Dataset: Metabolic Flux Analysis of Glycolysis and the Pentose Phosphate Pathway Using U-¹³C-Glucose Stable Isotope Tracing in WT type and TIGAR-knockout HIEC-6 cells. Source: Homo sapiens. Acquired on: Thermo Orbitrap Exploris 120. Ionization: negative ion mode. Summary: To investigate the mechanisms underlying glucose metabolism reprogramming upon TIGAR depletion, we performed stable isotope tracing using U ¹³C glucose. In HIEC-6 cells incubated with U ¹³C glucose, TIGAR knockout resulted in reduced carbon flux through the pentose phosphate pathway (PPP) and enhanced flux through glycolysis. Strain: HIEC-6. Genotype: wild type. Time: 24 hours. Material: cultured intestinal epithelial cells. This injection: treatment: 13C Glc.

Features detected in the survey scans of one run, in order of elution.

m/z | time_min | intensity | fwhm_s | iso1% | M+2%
854.9997 | 4.00 | 1.7e6 | 3 | 35 | -
446.9817 | 4.00 | 1.6e6 | 4 | - | -
774.9946 | 4.00 | 8.2e5 | 2 | - | -
387.0086 | 4.00 | 1.9e6 | 2 | - | -
200.9726 | 4.00 | 1.0e6 | 3 | - | -
398.9820 | 4.00 | 7.8e5 | 4 | - | -
783.0255 | 4.00 | 5.0e5 | 2 | - | -
554.0401 | 4.01 | 1.8e6 | 10 | - | -
619.0194 | 4.01 | 1.3e6 | 8 | - | -
137.7588 | 4.01 | 5.3e5 | 1 | - | -
124.0016 | 4.01 | 5.1e5 | 2 | - | -
692.9909 | 4.01 | 1.9e6 | 4 | - | -
76.2560 | 4.01 | 7.4e5 | 3 | - | -
949.0245 | 4.01 | 4.4e5 | 2 | - | -
800.0493 | 4.02 | 1.7e6 | 6 | - | -
937.0027 | 4.02 | 1.2e6 | 6 | - | -
223.0270 | 4.02 | 1.1e6 | 2 | - | -
455.0135 | 4.02 | 1.0e6 | 4 | - | -
97.7837 | 4.02 | 6.4e5 | 4 | - | -
158.2598 | 4.02 | 6.3e5 | 5 | - | -
373.0105 | 4.02 | 1.4e6 | 4 | - | -
178.7606 | 4.03 | 4.6e5 | 2 | - | -
291.0074 | 4.03 | 1.7e6 | 7 | - | -
701.0225 | 4.04 | 1.3e6 | 8 | - | -
990.0257 | 4.04 | 9.4e5 | 4 | - | -
137.7589 | 4.04 | 7.2e5 | 4 | - | -
921.0481 | 4.04 | 8.1e5 | 4 | - | -
76.2561 | 4.04 | 7.6e5 | 5 | - | -
96.7570 | 4.04 | 7.3e5 | 7 | - | -
106.7838 | 4.04 | 1.5e6 | 5 | - | -
117.2580 | 4.04 | 6.2e5 | 9 | - | -
971.3411 | 4.04 | 4.7e5 | 4 | - | -
1043.5522 | 4.05 | 1.3e6 | 7 | - | -
606.8150 | 4.05 | 8.3e5 | 11 | - | -
552.0214 | 4.05 | 8.0e5 | 5 | - | -
1045.0548 | 4.05 | 7.2e5 | 2 | - | -
472.0370 | 4.06 | 1.1e6 | 7 | - | -
616.0256 | 4.06 | 1.9e6 | 2 | - | -
882.0523 | 4.06 | 1.0e6 | 5 | - | -
370.0166 | 4.07 | 1.5e6 | 2 | - | -
